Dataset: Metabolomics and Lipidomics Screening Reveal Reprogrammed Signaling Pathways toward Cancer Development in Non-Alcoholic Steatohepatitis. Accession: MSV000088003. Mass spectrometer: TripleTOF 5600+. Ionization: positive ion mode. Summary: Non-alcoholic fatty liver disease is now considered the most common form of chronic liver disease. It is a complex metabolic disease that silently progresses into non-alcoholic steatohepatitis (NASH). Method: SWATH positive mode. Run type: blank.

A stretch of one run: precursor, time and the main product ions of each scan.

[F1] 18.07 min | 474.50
221.087 <25>
341.019 <92>
342.022 <30>
343.012 <29>
363.313 <51>
401.274 <26>
429.091 <56>
445.120 <100>
446.120 <42>
447.119 <29>
451.373 <30>
459.288 <21>
461.277 <33>
468.395 <42>

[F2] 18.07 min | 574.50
227.203 <100>
489.319 <85>
490.330 <18>
539.389 <26>
550.623 <15>
555.301 <22>
556.234 <15>
556.404 <45>
560.312 <16>
561.370 <44>
563.211 <77>
563.335 <15>
564.210 <26>
565.209 <27>

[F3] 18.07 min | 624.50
221.086 <26>
227.200 <49>
355.071 <62>
356.073 <18>
583.402 <20>
600.430 <21>
601.434 <12>
607.233 <19>
610.188 <100>
611.185 <47>
612.182 <48>
613.180 <16>
621.359 <78>
622.366 <26>

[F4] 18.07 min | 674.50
221.086 <7>
227.201 <17>
341.018 <15>
355.067 <11>
429.090 <21>
660.480 <11>
661.489 <9>
662.375 <10>
665.389 <100>
666.390 <25>
667.392 <28>
671.312 <7>
671.461 <28>
672.452 <16>

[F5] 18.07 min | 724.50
227.200 <13>
701.352 <6>
704.510 <21>
705.125 <14>
705.512 <8>
706.327 <22>
709.416 <100>
710.415 <54>
711.415 <21>
711.576 <6>
715.477 <15>
716.484 <13>
719.544 <8>
721.510 <7>

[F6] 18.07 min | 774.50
751.447 <9>
753.448 <100>
754.450 <41>
755.451 <17>
756.452 <9>
758.219 <45>
758.435 <12>
759.227 <28>
759.521 <28>
760.237 <30>
760.542 <18>
762.215 <10>
765.425 <10>
768.503 <9>

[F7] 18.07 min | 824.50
355.076 <15>
519.189 <11>
603.732 <19>
629.586 <11>
694.375 <12>
801.381 <12>
804.553 <18>
809.518 <11>
813.524 <19>
816.444 <11>
820.565 <100>
821.560 <43>
822.489 <14>
822.558 <11>

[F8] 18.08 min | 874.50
542.520 <42>
544.524 <32>
548.537 <37>
590.568 <36>
597.523 <40>
643.562 <30>
656.565 <38>
664.506 <47>
687.434 <31>
859.588 <31>
864.580 <100>
865.598 <56>
866.455 <35>
866.594 <35>

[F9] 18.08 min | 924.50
544.513 <33>
690.370 <40>
692.370 <39>
694.368 <62>
706.349 <32>
710.360 <38>
712.345 <48>
768.300 <37>
812.299 <35>
842.223 <37>
906.444 <39>
907.262 <42>
909.215 <46>
922.017 <100>

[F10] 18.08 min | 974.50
486.567 <37>
624.425 <34>
690.379 <33>
692.377 <60>
708.343 <49>
710.353 <38>
900.184 <48>
902.199 <46>
914.167 <34>
916.155 <42>
920.175 <74>
951.532 <44>
956.211 <37>
972.637 <100>

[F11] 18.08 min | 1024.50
884.288 <48>
958.184 <50>
1004.125 <100>
1005.139 <64>
1006.061 <77>
1006.556 <51>
1008.082 <49>
1010.072 <81>
1012.072 <42>
1014.110 <62>
1016.648 <45>
1017.164 <58>
1017.588 <45>
1017.689 <75>

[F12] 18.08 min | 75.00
51.024 <3>
53.003 <13>
53.040 <7>
56.048 <4>
58.029 <4>
58.880 <7>
59.050 <100>
60.049 <15>
60.080 <6>
61.029 <5>
67.055 <4>
69.045 <26>
70.064 <6>
72.081 <4>

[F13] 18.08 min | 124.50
55.056 <11>
58.066 <51>
59.049 <29>
59.073 <20>
65.039 <22>
72.082 <14>
73.065 <34>
77.039 <11>
91.054 <14>
100.076 <13>
108.083 <22>
114.091 <16>
118.087 <100>
121.030 <18>

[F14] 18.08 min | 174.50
59.050 <23>
73.065 <22>
81.070 <16>
112.896 <14>
117.060 <14>
133.069 <15>
135.044 <47>
135.104 <27>
149.023 <58>
149.119 <17>
157.084 <14>
158.097 <27>
158.155 <100>
170.098 <20>

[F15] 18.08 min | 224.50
73.066 <20>
77.039 <24>
91.055 <30>
93.070 <25>
133.094 <24>
149.025 <100>
159.066 <36>
165.056 <27>
181.110 <21>
204.138 <22>
205.159 <66>
216.157 <21>
217.106 <29>
220.181 <26>

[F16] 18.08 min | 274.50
57.070 <3>
121.029 <3>
133.101 <2>
149.024 <100>
150.027 <11>
151.031 <1>
153.090 <2>
161.097 <2>
201.047 <3>
205.087 <6>
251.192 <2>
256.302 <9>
270.314 <12>
271.317 <2>

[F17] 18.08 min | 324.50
88.076 <13>
91.054 <14>
106.087 <22>
112.897 <25>
147.081 <100>
212.238 <16>
255.234 <25>
291.247 <13>
304.300 <80>
305.305 <13>
316.286 <66>
317.117 <17>
317.286 <14>
318.285 <15>

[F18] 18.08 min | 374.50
112.895 <19>
147.077 <25>
149.022 <100>
167.031 <20>
267.004 <23>
335.282 <18>
341.096 <18>
354.239 <61>
355.071 <62>
356.068 <16>
365.296 <20>
371.100 <27>
371.233 <26>
371.314 <23>

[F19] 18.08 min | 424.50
59.059 <41>
112.896 <44>
114.891 <40>
149.025 <77>
185.119 <55>
322.312 <76>
401.227 <59>
403.235 <38>
405.257 <43>
407.336 <100>
409.271 <65>
410.301 <91>
414.342 <42>
417.257 <41>

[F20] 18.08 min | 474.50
147.067 <27>
341.021 <82>
342.019 <34>
363.313 <44>
370.128 <21>
429.087 <65>
430.087 <22>
445.117 <100>
446.114 <35>
447.110 <21>
451.358 <54>
453.217 <22>
461.288 <28>
468.395 <47>

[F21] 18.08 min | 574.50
227.201 <100>
489.318 <100>
490.320 <17>
491.321 <20>
539.372 <67>
552.220 <16>
556.400 <44>
560.305 <24>
561.340 <42>
562.361 <22>
563.206 <96>
564.210 <18>
565.205 <30>
569.301 <17>

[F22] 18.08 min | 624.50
221.083 <16>
227.199 <55>
355.069 <61>
356.071 <22>
583.411 <15>
600.430 <20>
601.436 <20>
607.228 <30>
610.185 <100>
611.185 <60>
612.177 <48>
613.188 <20>
621.357 <78>
622.360 <32>

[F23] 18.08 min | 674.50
227.201 <25>
336.687 <9>
341.018 <19>
342.017 <10>
355.077 <10>
429.090 <27>
660.471 <23>
661.488 <11>
664.448 <17>
665.388 <100>
666.388 <48>
667.392 <22>
671.456 <47>
672.480 <17>

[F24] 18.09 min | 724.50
227.202 <13>
701.329 <11>
703.571 <10>
704.527 <11>
705.504 <8>
706.312 <12>
707.467 <10>
709.411 <100>
710.419 <38>
711.414 <22>
714.388 <7>
715.490 <23>
716.504 <7>
721.440 <13>

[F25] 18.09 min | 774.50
751.607 <9>
752.536 <9>
753.441 <100>
754.437 <30>
755.451 <21>
757.494 <10>
758.223 <35>
759.218 <23>
759.530 <18>
760.220 <15>
761.492 <10>
763.536 <10>
769.444 <12>
770.503 <9>

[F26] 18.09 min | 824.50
636.520 <15>
801.480 <23>
802.392 <15>
803.543 <26>
804.553 <33>
805.608 <14>
809.404 <19>
810.541 <27>
813.491 <32>
816.721 <15>
817.371 <13>
820.562 <100>
821.357 <14>
821.567 <81>

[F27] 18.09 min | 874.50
486.555 <43>
560.486 <37>
652.506 <58>
668.502 <42>
670.466 <46>
682.392 <47>
718.524 <39>
781.445 <43>
851.529 <38>
856.212 <42>
859.397 <47>
864.123 <71>
864.583 <100>
865.574 <76>

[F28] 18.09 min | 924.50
636.421 <22>
690.388 <51>
692.380 <35>
710.352 <26>
750.349 <35>
752.323 <35>
768.304 <23>
782.275 <27>
824.282 <30>
906.283 <24>
907.245 <39>
908.259 <32>
922.020 <100>
922.987 <24>

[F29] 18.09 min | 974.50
634.404 <48>
638.423 <40>
692.381 <66>
694.388 <50>
696.366 <44>
706.344 <58>
708.344 <41>
710.336 <44>
862.207 <47>
914.159 <42>
916.165 <43>
952.543 <45>
953.203 <53>
972.646 <100>

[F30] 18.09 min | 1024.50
706.363 <43>
710.345 <62>
712.349 <46>
790.312 <43>
938.176 <37>
960.158 <94>
1002.131 <38>
1006.059 <55>
1006.531 <68>
1008.107 <45>
1010.076 <65>
1012.072 <100>
1013.631 <51>
1018.800 <39>

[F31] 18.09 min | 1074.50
632.436 <29>
848.279 <33>
903.427 <35>
942.216 <35>
978.133 <81>
988.145 <41>
990.132 <100>
994.055 <36>
1008.054 <50>
1057.315 <47>
1058.307 <37>
1058.528 <37>
1060.178 <56>
1070.363 <38>

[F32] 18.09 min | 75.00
50.014 <4>
53.003 <11>
53.038 <5>
54.003 <5>
56.048 <5>
58.031 <9>
59.051 <100>
60.046 <4>
60.080 <7>
61.030 <7>
69.045 <23>
70.066 <10>
72.082 <9>
73.066 <4>

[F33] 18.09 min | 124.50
58.064 <78>
59.050 <59>
59.072 <23>
65.039 <30>
72.080 <22>
73.064 <36>
77.037 <14>
91.052 <13>
93.059 <22>
108.078 <30>
114.090 <16>
118.085 <100>
121.028 <18>
122.095 <13>

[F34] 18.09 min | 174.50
73.064 <25>
95.086 <15>
107.048 <20>
107.081 <16>
112.895 <14>
135.042 <29>
135.102 <31>
149.022 <86>
149.114 <16>
158.094 <15>
158.153 <100>
163.121 <17>
170.096 <20>
171.102 <15>

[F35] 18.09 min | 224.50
93.071 <15>
129.069 <16>
141.000 <20>
149.023 <84>
159.065 <34>
165.056 <31>
177.055 <17>
204.139 <27>
205.158 <100>
206.162 <24>
207.159 <19>
219.178 <20>
220.181 <27>
222.118 <17>

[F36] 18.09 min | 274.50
57.070 <4>
112.897 <3>
121.028 <5>
149.023 <100>
150.027 <18>
201.043 <3>
205.086 <16>
233.109 <3>
253.220 <4>
256.301 <18>
257.304 <5>
264.207 <3>
270.285 <7>
270.314 <13>

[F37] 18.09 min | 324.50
91.054 <17>
98.985 <13>
106.085 <31>
112.896 <26>
114.893 <15>
147.081 <100>
212.239 <17>
255.231 <20>
299.222 <14>
304.302 <56>
305.303 <18>
312.332 <19>
314.340 <14>
316.284 <62>

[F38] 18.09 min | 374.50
112.896 <15>
129.053 <22>
147.079 <35>
149.023 <100>
167.032 <18>
266.999 <28>
301.181 <15>
335.284 <28>
354.240 <40>
355.070 <53>
355.246 <15>
356.070 <26>
365.293 <22>
371.103 <26>

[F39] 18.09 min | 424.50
59.056 <62>
112.894 <59>
133.084 <62>
147.076 <51>
149.023 <70>
171.134 <54>
295.103 <51>
319.278 <57>
322.312 <72>
402.373 <67>
407.337 <100>
408.336 <73>
410.296 <74>
419.304 <57>

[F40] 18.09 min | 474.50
147.068 <22>
207.032 <23>
221.084 <23>
341.020 <88>
342.019 <35>
363.310 <50>
429.090 <65>
430.088 <23>
445.122 <100>
446.122 <36>
451.362 <75>
461.292 <23>
468.394 <63>
469.397 <26>

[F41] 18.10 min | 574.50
227.199 <76>
489.319 <100>
490.317 <23>
539.380 <37>
540.374 <18>
556.416 <36>
559.317 <14>
560.317 <12>
561.359 <12>
562.331 <12>
563.201 <77>
564.201 <17>
564.363 <13>
565.205 <22>

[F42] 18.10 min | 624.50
221.084 <17>
227.200 <44>
355.067 <64>
356.067 <19>
583.400 <16>
601.433 <18>
607.234 <50>
609.223 <16>
610.184 <100>
611.181 <67>
612.174 <43>
613.174 <29>
621.356 <84>
622.366 <22>

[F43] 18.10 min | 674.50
227.203 <20>
336.688 <9>
341.021 <11>
355.072 <10>
429.090 <19>
658.477 <12>
660.489 <9>
661.497 <9>
663.455 <9>
665.388 <100>
666.381 <38>
667.384 <24>
671.454 <27>
672.462 <10>

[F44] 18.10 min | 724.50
227.203 <13>
703.278 <7>
703.434 <7>
704.526 <14>
705.517 <6>
706.326 <10>
707.532 <5>
709.414 <100>
710.425 <51>
711.425 <18>
715.483 <21>
716.503 <5>
721.471 <5>
722.360 <5>

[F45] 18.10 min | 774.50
336.692 <8>
753.441 <100>
754.443 <52>
755.446 <25>
756.442 <7>
758.219 <25>
759.224 <26>
759.514 <12>
760.219 <16>
760.529 <17>
761.223 <10>
766.497 <7>
767.434 <7>
770.498 <7>

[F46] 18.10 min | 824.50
355.066 <13>
589.752 <12>
624.611 <13>
626.640 <15>
803.535 <19>
804.534 <14>
807.479 <14>
808.582 <13>
811.508 <12>
817.379 <15>
820.443 <12>
820.556 <100>
821.585 <25>
822.556 <14>

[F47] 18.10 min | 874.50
544.528 <48>
615.478 <48>
618.435 <64>
645.567 <69>
668.487 <44>
671.443 <44>
738.425 <46>
836.446 <52>
855.545 <82>
859.602 <59>
863.521 <64>
864.581 <100>
865.583 <60>
867.583 <55>

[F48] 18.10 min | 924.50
634.421 <49>
636.419 <45>
692.374 <63>
694.378 <50>
696.371 <43>
706.351 <44>
708.352 <52>
710.350 <40>
768.307 <39>
782.304 <45>
784.285 <67>
907.248 <59>
909.255 <43>
921.998 <100>

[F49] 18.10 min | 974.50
616.463 <40>
696.383 <35>
710.359 <43>
844.243 <37>
848.222 <31>
856.214 <34>
858.243 <48>
902.198 <48>
914.185 <38>
918.182 <39>
960.171 <39>
962.154 <31>
962.198 <36>
972.651 <100>

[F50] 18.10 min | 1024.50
634.415 <28>
708.351 <44>
934.139 <25>
946.217 <28>
958.167 <34>
965.144 <34>
974.093 <29>
1000.978 <41>
1002.107 <26>
1006.117 <76>
1008.104 <53>
1016.687 <100>
1017.661 <64>
1022.608 <47>

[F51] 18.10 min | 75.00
53.002 <15>
53.039 <9>
55.055 <4>
58.029 <3>
59.050 <100>
60.045 <10>
60.081 <10>
61.030 <8>
67.054 <7>
69.046 <41>
70.067 <10>
72.044 <5>
72.080 <8>
73.062 <8>

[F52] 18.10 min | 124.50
58.066 <66>
59.048 <34>
59.071 <21>
65.039 <26>
72.080 <14>
73.064 <32>
77.037 <16>
91.055 <17>
108.080 <14>
109.010 <11>
114.092 <10>
118.086 <100>
121.030 <23>
122.096 <14>

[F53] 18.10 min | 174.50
65.038 <21>
73.065 <30>
91.054 <26>
107.049 <23>
115.055 <26>
117.061 <20>
133.069 <20>
135.043 <60>
135.104 <31>
143.075 <21>
149.023 <53>
158.154 <100>
163.042 <24>
163.121 <31>

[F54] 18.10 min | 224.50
69.071 <16>
149.025 <100>
158.030 <17>
159.067 <30>
165.059 <21>
177.060 <19>
177.127 <20>
204.136 <32>
205.161 <86>
214.230 <18>
217.107 <22>
219.177 <20>
220.185 <26>
222.117 <19>

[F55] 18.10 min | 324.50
91.053 <13>
106.086 <21>
112.894 <16>
119.085 <13>
147.080 <100>
148.083 <11>
212.235 <13>
255.233 <19>
304.299 <77>
305.300 <20>
312.329 <16>
316.282 <80>
317.112 <21>
317.289 <16>

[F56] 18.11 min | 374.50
73.047 <13>
112.894 <15>
129.053 <13>
147.073 <20>
149.023 <100>
167.033 <22>
266.999 <31>
335.272 <13>
354.239 <35>
355.065 <50>
355.244 <16>
356.070 <22>
371.094 <31>
372.103 <13>

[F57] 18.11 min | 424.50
59.060 <46>
112.896 <71>
149.025 <46>
322.316 <41>
389.266 <46>
399.251 <45>
401.197 <59>
407.192 <50>
407.342 <100>
409.187 <43>
409.307 <57>
410.292 <87>
414.376 <46>
417.258 <55>

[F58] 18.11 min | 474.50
112.895 <26>
221.082 <27>
227.198 <23>
281.053 <24>
341.016 <78>
342.020 <29>
363.310 <46>
369.125 <30>
429.089 <62>
430.090 <23>
445.119 <100>
446.120 <42>
451.363 <65>
468.394 <53>

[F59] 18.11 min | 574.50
133.083 <13>
227.201 <100>
489.320 <93>
490.323 <20>
491.321 <22>
512.419 <13>
539.379 <24>
556.406 <33>
557.405 <14>
561.368 <14>
562.312 <14>
563.200 <63>
565.206 <19>
571.274 <13>

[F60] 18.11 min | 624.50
221.083 <18>
227.200 <48>
355.071 <56>
356.072 <20>
600.425 <21>
601.438 <17>
607.221 <32>
608.236 <16>
610.188 <100>
611.189 <54>
612.185 <53>
613.189 <21>
621.369 <46>
622.367 <21>

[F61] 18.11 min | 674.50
221.084 <11>
227.202 <18>
355.077 <9>
429.087 <22>
430.096 <14>
658.484 <11>
660.488 <16>
661.500 <10>
663.424 <11>
665.389 <100>
666.391 <44>
667.391 <21>
671.456 <32>
672.469 <12>

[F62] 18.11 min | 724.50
227.201 <13>
336.696 <5>
488.552 <6>
701.358 <5>
704.522 <14>
706.346 <7>
707.382 <7>
708.421 <5>
709.418 <100>
710.419 <48>
711.417 <21>
715.489 <20>
716.474 <11>
721.506 <5>

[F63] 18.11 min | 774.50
336.681 <9>
429.085 <8>
503.106 <8>
753.442 <100>
754.435 <45>
755.443 <24>
758.225 <41>
759.221 <34>
759.516 <15>
760.221 <22>
760.520 <11>
761.224 <21>
763.211 <7>
766.472 <8>

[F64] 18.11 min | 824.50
355.067 <12>
605.698 <11>
626.643 <15>
804.539 <18>
807.334 <12>
807.395 <15>
808.411 <12>
813.472 <12>
816.485 <13>
816.699 <20>
818.472 <12>
820.560 <100>
821.560 <54>
822.569 <29>

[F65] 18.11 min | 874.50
484.568 <37>
544.511 <49>
563.203 <42>
602.469 <42>
620.432 <38>
634.424 <36>
648.545 <39>
650.510 <50>
676.407 <59>
678.385 <36>
700.544 <51>
854.581 <35>
864.594 <100>
865.562 <38>

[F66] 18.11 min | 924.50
690.378 <34>
692.376 <63>
694.377 <60>
698.357 <55>
708.353 <50>
710.358 <36>
712.351 <35>
764.328 <49>
774.304 <38>
780.300 <48>
905.514 <94>
907.279 <35>
921.483 <35>
922.025 <100>

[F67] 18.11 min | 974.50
690.375 <41>
694.365 <25>
696.358 <30>
706.348 <29>
710.356 <31>
770.313 <23>
860.197 <23>
902.220 <27>
918.176 <35>
920.156 <29>
950.551 <41>
951.562 <44>
956.161 <33>
972.637 <100>

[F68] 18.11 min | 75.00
53.001 <17>
53.037 <5>
56.048 <3>
58.032 <3>
59.048 <100>
60.048 <5>
60.078 <8>
61.028 <10>
65.037 <3>
68.054 <6>
69.044 <23>
70.064 <6>
72.078 <12>
73.066 <3>

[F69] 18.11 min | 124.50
58.066 <71>
59.049 <47>
59.072 <24>
65.039 <31>
72.082 <18>
73.065 <42>
77.039 <17>
93.061 <19>
108.079 <12>
117.069 <14>
118.086 <100>
119.089 <15>
121.030 <24>
122.098 <20>

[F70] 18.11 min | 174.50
73.066 <27>
91.056 <17>
105.071 <15>
107.050 <16>
135.046 <50>
135.101 <28>
149.025 <56>
150.027 <19>
151.113 <16>
157.087 <15>
158.098 <34>
158.155 <100>
163.038 <34>
171.145 <17>

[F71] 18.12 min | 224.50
93.071 <20>
121.027 <18>
145.101 <18>
149.024 <100>
159.066 <26>
165.059 <23>
177.058 <31>
177.128 <19>
183.110 <18>
204.139 <67>
205.159 <61>
207.162 <19>
217.111 <25>
220.182 <23>

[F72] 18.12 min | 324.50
91.053 <15>
106.084 <23>
112.894 <20>
114.892 <14>
133.096 <15>
147.080 <100>
212.237 <16>
255.234 <24>
291.249 <16>
304.298 <78>
305.303 <19>
316.284 <79>
317.112 <18>
317.285 <16>

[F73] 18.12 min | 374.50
71.086 <14>
73.047 <19>
112.896 <21>
129.055 <18>
147.078 <28>
149.023 <100>
167.035 <21>
267.003 <23>
341.096 <14>
354.246 <23>
355.070 <54>
355.243 <14>
356.073 <16>
371.107 <13>

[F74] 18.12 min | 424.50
112.895 <54>
114.892 <36>
147.075 <36>
149.024 <82>
295.112 <46>
341.017 <41>
399.338 <43>
403.255 <47>
407.331 <100>
408.345 <46>
409.273 <52>
410.308 <67>
417.263 <39>
418.393 <38>

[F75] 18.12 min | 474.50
147.066 <24>
221.083 <20>
227.201 <23>
341.020 <67>
342.018 <30>
343.016 <28>
363.313 <25>
429.089 <60>
430.086 <24>
445.120 <100>
446.121 <25>
447.121 <42>
451.366 <44>
468.390 <50>

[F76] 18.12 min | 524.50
147.066 <26>
227.198 <29>
281.051 <89>
282.051 <25>
407.335 <68>
415.034 <25>
424.362 <48>
445.292 <58>
451.362 <73>
468.388 <100>
469.389 <32>
503.105 <35>
519.133 <26>
522.354 <32>

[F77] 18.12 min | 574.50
227.202 <71>
228.206 <11>
489.320 <100>
490.321 <31>
512.424 <16>
539.380 <15>
551.642 <10>
556.399 <22>
557.402 <16>
559.326 <10>
561.323 <10>
563.205 <50>
565.205 <12>
572.413 <12>

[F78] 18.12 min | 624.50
221.084 <23>
227.202 <54>
355.068 <58>
356.071 <32>
600.440 <23>
606.375 <21>
607.232 <47>
608.241 <26>
610.187 <92>
611.189 <59>
612.185 <50>
613.184 <21>
621.365 <100>
622.368 <27>

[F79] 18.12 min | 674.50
227.200 <20>
228.201 <10>
341.020 <12>
355.070 <15>
429.087 <18>
431.087 <8>
657.328 <11>
658.451 <17>
661.491 <11>
665.390 <100>
666.398 <46>
667.390 <22>
671.460 <28>
672.473 <15>

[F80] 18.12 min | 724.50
133.086 <7>
227.197 <14>
334.695 <7>
701.363 <10>
704.506 <16>
706.344 <9>
707.492 <8>
709.408 <100>
710.335 <8>
710.410 <49>
711.409 <18>
715.473 <19>
716.475 <16>
717.476 <8>

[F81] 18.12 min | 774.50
227.201 <10>
281.052 <14>
355.066 <8>
753.435 <100>
754.453 <38>
755.442 <14>
758.231 <38>
759.230 <27>
760.210 <18>
760.518 <9>
761.200 <13>
761.375 <8>
763.212 <8>
768.469 <15>

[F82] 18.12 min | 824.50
336.686 <26>
470.565 <21>
692.341 <30>
801.334 <29>
803.530 <34>
804.545 <31>
805.552 <23>
810.282 <26>
810.533 <41>
817.462 <29>
820.571 <100>
821.557 <47>
822.578 <21>
824.489 <19>

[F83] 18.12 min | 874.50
560.503 <26>
620.445 <33>
658.425 <27>
664.506 <32>
732.395 <27>
850.723 <26>
853.419 <26>
854.338 <26>
858.265 <29>
861.441 <33>
864.574 <100>
865.521 <26>
865.596 <36>
867.570 <26>

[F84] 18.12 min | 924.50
636.416 <20>
692.391 <20>
694.371 <31>
706.356 <18>
708.360 <37>
770.304 <22>
786.271 <19>
840.246 <23>
903.509 <29>
905.518 <54>
906.247 <22>
907.275 <21>
912.621 <19>
922.021 <100>

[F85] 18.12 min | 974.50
634.422 <40>
674.420 <50>
692.387 <45>
694.380 <46>
712.327 <57>
714.353 <50>
824.253 <34>
900.200 <50>
918.152 <40>
950.550 <64>
951.534 <45>
964.161 <37>
968.075 <41>
972.645 <100>

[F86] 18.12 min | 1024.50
112.893 <25>
634.419 <32>
706.350 <28>
708.349 <25>
949.116 <26>
1006.092 <100>
1008.039 <53>
1008.094 <57>
1009.659 <33>
1014.034 <33>
1015.483 <33>
1016.691 <47>
1017.656 <67>
1021.631 <60>

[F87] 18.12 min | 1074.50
956.186 <60>
983.179 <35>
1002.103 <94>
1053.574 <36>
1054.287 <36>
1055.280 <82>
1056.226 <36>
1060.708 <100>
1061.773 <55>
1065.683 <36>
1066.550 <64>
1068.365 <37>
1069.393 <37>
1072.296 <37>

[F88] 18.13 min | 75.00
53.001 <20>
53.039 <10>
55.052 <5>
58.871 <6>
59.049 <100>
60.053 <10>
60.080 <10>
61.028 <6>
65.038 <9>
67.058 <4>
69.043 <29>
70.063 <12>
72.081 <7>
73.064 <5>

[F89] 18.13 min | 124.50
58.066 <81>
59.050 <44>
59.072 <28>
65.040 <26>
72.081 <20>
73.065 <25>
77.040 <16>
79.054 <14>
91.056 <18>
108.083 <13>
118.086 <100>
119.086 <15>
121.030 <20>
122.096 <16>

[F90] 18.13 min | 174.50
73.065 <23>
79.052 <13>
102.092 <26>
133.062 <15>
135.045 <30>
135.100 <24>
143.082 <18>
149.023 <79>
149.119 <16>
151.107 <22>
158.094 <19>
158.154 <100>
163.042 <16>
163.128 <20>

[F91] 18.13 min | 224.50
57.069 <40>
77.039 <31>
91.054 <30>
93.069 <35>
95.084 <28>
119.085 <24>
149.023 <100>
159.067 <27>
165.056 <28>
188.108 <26>
204.140 <34>
205.158 <80>
214.088 <26>
219.177 <30>
